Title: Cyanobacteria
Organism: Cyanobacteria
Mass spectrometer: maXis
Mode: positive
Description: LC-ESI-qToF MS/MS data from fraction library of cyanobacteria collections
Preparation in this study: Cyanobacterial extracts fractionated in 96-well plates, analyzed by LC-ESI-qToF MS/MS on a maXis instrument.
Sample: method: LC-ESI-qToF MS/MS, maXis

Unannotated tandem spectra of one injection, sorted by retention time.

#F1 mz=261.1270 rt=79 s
Large (above 30% of base peak)	243.1802	243.1429	243.0840	236.9503	234.9547	232.1150	221.0945	219.9324	218.9608	218.0815	216.8697	186.0879	183.1144	181.1249	181.0446	180.9388	178.9466	167.0497	153.9186	147.0657	143.9960	135.1199

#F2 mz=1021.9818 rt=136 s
Large (above 30% of base peak)	943.9910
Medium (10-30%)	944.9844	886.1471	103.0013
Small (below 10%)	981.0029	978.6986	953.3276	943.0537	909.8395	901.9053	898.5147	881.6221	874.3866	844.3358	762.9858	762.3650	742.8365	731.1271	707.8072	492.0585	314.9777	301.1710

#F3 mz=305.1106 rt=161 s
Large (above 30% of base peak)	290.1063	287.1056	251.1226	166.0629	150.0806	124.0869	123.0793	122.0718
Medium (10-30%)	300.1236	289.1006	288.1104	286.9466	277.1204	266.0487	223.0760	215.1221	188.0675	171.1155	159.0711	151.1452	134.9401	130.0623

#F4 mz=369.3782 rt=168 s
Large (above 30% of base peak)	367.2024	324.3255
Medium (10-30%)	325.3293
Small (below 10%)	367.3693	367.0867	367.0257	339.1167	333.1275	325.1158	317.0580	288.1672	269.2640	258.9760	233.0956	230.1465	212.1526	197.0608	195.1041	131.0896	105.0683

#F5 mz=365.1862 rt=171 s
Large (above 30% of base peak)	365.1896	363.1810	324.3255	271.0692	117.0583	97.1017
Medium (10-30%)	363.1118	356.0931	351.0018	346.3246	333.1675	297.9727	261.0742	229.1666	225.0620	199.1273	199.1077	187.1129	143.0881	127.0506	121.1050	105.0674

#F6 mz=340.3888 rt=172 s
Large (above 30% of base peak)	340.3918
Medium (10-30%)	338.2042	296.2943
Small (below 10%)	338.1101	325.3160	322.2301	307.1886	301.7764	279.1706	271.1643	266.0451	263.1035	256.2236	231.0621	227.1173	194.1143	188.0531	171.0467	170.1346	150.0487	142.1212	110.0460

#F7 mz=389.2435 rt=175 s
Large (above 30% of base peak)	387.2643	387.2252	386.3792	386.2658	369.1260	363.2527	355.1158	343.1018	308.9780	284.2074	282.1484	279.1654	275.2005	269.2513	252.1110	240.1788	204.1600	182.1211	162.0616	149.0252	136.9752	105.0720

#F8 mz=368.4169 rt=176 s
Large (above 30% of base peak)	324.3239
Medium (10-30%)	325.3280	325.1153
Small (below 10%)	366.2638	366.1903	350.1875	333.1290	331.1299	330.1270	326.3317	325.7157	324.6573	324.1036	286.0717	275.1639	218.0810	205.1902	95.9995	95.0874	84.8702

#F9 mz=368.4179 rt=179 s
Large (above 30% of base peak)	325.3292	324.3257
Medium (10-30%)	327.2180	324.3941	113.1336
Small (below 10%)	366.2059	346.1296	335.2163	318.0767	309.1349	308.9752	303.1418	302.1181	274.9986	269.2650	266.0768	245.1401	243.1412	235.1025	165.1609	161.0598	111.1321

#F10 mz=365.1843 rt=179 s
Large (above 30% of base peak)	363.1674	349.0562	346.1888	344.0820	331.1796	324.3195	317.1548	313.8541	304.9619	288.9118	287.3178	277.1825	247.1690	238.1077	219.0946	205.0503	169.0883	158.9660	157.1126	149.0346	132.0783	121.0989

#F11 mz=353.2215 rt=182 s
Large (above 30% of base peak)	351.2140
Medium (10-30%)	351.2868	340.2073	336.2586	332.2146	317.2756	313.3119	311.1358	294.2116	292.1507	290.2129	274.0924	267.1584	267.0564	262.0664	243.1291	239.1191	211.0856	208.1016	169.1324	138.0551	99.0824

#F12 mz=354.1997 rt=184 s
Large (above 30% of base peak)	352.1825	351.1814	336.1331	329.1349	320.1909	313.2054	310.2985	309.7504	299.1696	296.2928	290.2072	275.1764	275.1349	263.2018	241.2305	225.0863	222.0728	184.2045	156.1015	148.0810	147.1218	137.0328

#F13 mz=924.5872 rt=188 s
Large (above 30% of base peak)	923.0120	922.0086	582.4146
Medium (10-30%)	789.9919	583.4238	469.3342	451.3246	352.2621	338.2425	239.1737	196.1323
Small (below 10%)	922.6061	921.7822	904.4139	744.5104	743.4984	565.4114	441.3614	340.2471	339.2531	225.1568	138.0617

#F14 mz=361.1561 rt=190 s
Large (above 30% of base peak)	359.1951	359.1324	358.3727	345.1763	340.6837	325.0295	320.2195	310.1147	308.1908	305.0970	304.0519	286.1249	281.0968	255.2346	246.0815	245.1585	231.0413	158.9658	149.0271	137.0957	109.0965	107.0509

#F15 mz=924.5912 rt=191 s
Large (above 30% of base peak)	923.0062	922.0085
Medium (10-30%)	583.4174	582.4162	564.4141	469.3380	452.3305	451.3224	338.2411	239.1756
Small (below 10%)	922.6066	891.9174	817.4838	767.2986	743.4958	584.4214	471.3315	339.2478	197.1367	196.1331	190.0872	142.0870

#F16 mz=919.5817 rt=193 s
Large (above 30% of base peak)	825.1523	790.8152	790.0065	743.4991	732.2520	664.4257	582.4308	505.1526	494.3096	458.2603	418.2084	415.2273	338.2465	280.1591	261.1057	256.2081	242.1089	241.1898	226.1591	221.1635	211.2036	120.9914

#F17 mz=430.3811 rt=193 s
Large (above 30% of base peak)	428.3755	312.2957	311.2936
Medium (10-30%)	373.3466	358.2636	309.2792	227.1867	213.1600	156.0370	131.0490
Small (below 10%)	414.2836	400.2793	313.2952	263.1589	253.1064	224.1681	202.0640	156.1066	136.0379	133.0930	99.1159	95.0873

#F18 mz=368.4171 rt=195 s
Large (above 30% of base peak)	324.3261
Medium (10-30%)	366.2294	366.1429	363.1902	350.2701	347.2516	326.3321	325.3249	313.2725	291.2030	288.1274	284.1193	269.1929	268.2657	229.1009	189.0341	176.9966	167.0710	157.1174	147.1146	121.1009	107.0509

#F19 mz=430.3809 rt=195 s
Large (above 30% of base peak)	430.3860	311.2932
Medium (10-30%)	428.3688	427.3719	407.2070	355.1859	348.7473	318.9072	312.2979	296.2005	277.0742	221.0955
Small (below 10%)	366.7523	357.7440	325.2125	313.3023	309.2787	301.1241	294.1598	189.0889	175.1776	101.1085

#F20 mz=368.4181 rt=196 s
Large (above 30% of base peak)	324.3265	282.2810
Medium (10-30%)	366.2772	350.2053	334.1348	329.2469	320.1447	319.8422	314.2874	304.7426	290.0001	270.0553	268.0417	246.0595	236.0794	201.0781	195.1527	178.9261	174.8196	158.9657	137.0607	133.1021

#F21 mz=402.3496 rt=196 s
Large (above 30% of base peak)	402.3554	283.2628
Medium (10-30%)	341.2458	296.2928	291.1714	283.1107	260.8208	245.1615	215.0959	196.1378	159.1188	105.0064
Small (below 10%)	400.3058	391.2117	382.0849	330.2151	323.2298	284.2667	277.1304	223.0849	187.0616	119.0842

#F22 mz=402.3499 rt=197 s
Large (above 30% of base peak)	283.2637
Medium (10-30%)	400.2805	383.2802	376.1507	342.2466	328.3021	323.1030	317.6723	311.2844	289.0977	284.2624	281.9807	279.2013	278.0954	267.1373	259.1338	251.1101	247.1815	227.1809	194.9890	147.0809	123.1127

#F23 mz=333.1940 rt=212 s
Large (above 30% of base peak)	331.2228	331.1870
Medium (10-30%)	331.2863	329.8683	317.1675	308.1209	301.1758	287.0577	269.0556	263.0714	258.2756	253.1408	236.0576	231.7581	218.9555	210.9575	189.0117	144.0699	139.1221	137.0553	107.0851	91.0577

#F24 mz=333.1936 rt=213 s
Large (above 30% of base peak)	331.1842
Medium (10-30%)	331.0110	316.1985	302.9704	300.8754	290.2486	289.2292	268.1212	253.0901	248.0418	235.1323	223.1142	218.9554	215.9775	201.1566	201.0804	197.9778	180.1143	171.0593	166.0945	158.9625	157.1017

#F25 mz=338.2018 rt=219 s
Large (above 30% of base peak)	336.2261	325.2655	319.1445	315.1655	304.0927	300.1421	281.2450	280.1584	279.1735	277.1064	275.2152	275.1525	274.2110	269.1560	269.1136	268.1174	264.1044	262.1519	206.1559	179.9611	109.1037	101.9493

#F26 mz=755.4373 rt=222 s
Large (above 30% of base peak)	504.3045	338.2107	224.1633
Medium (10-30%)	737.4464	505.3069	437.1913	365.2462	331.2012	246.1133
Small (below 10%)	683.4280	604.3749	506.3131	442.2507	439.3275	438.1940	339.2892	333.1422	321.1737	310.0685	269.1496	234.1931	230.2759

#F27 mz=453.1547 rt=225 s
Large (above 30% of base peak)	451.3194	451.2113	437.3511	432.2020	379.1737	379.1311	374.8856	351.2297	307.7050	270.9775	261.1834	247.1726	247.1317	239.1617	234.1872	211.1479	203.1806	197.0967	175.1214	138.1404	133.0965	105.0707

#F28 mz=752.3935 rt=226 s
Large (above 30% of base peak)	504.3060
Medium (10-30%)	505.3087	438.1907	437.1907	366.2493	365.2471	338.2099	331.2044	224.1600	218.1194
Small (below 10%)	737.4418	610.3376	506.3142	487.2732	469.2718	446.6610	373.2170	359.1846	262.1386	226.9490	219.1289	216.1368

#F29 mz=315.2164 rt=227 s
Large (above 30% of base peak)	313.2793	313.2129	306.1953	283.2058	282.2060	269.1886	263.1933	261.0866	248.9741	239.1633	237.1066	228.9643	208.1787	208.1058	207.1755	189.1585	180.9800	175.0817	146.0920	141.1613	122.0606	109.0995

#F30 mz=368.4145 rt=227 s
Large (above 30% of base peak)	366.1384	365.3204	357.1941	343.2510	324.3217	312.0895	298.8557	293.1770	288.9241	282.3338	282.2805	280.8948	270.0936	218.1930	181.0255	174.0512	157.1013	156.0319	155.1053	150.9533	147.1183	127.1619
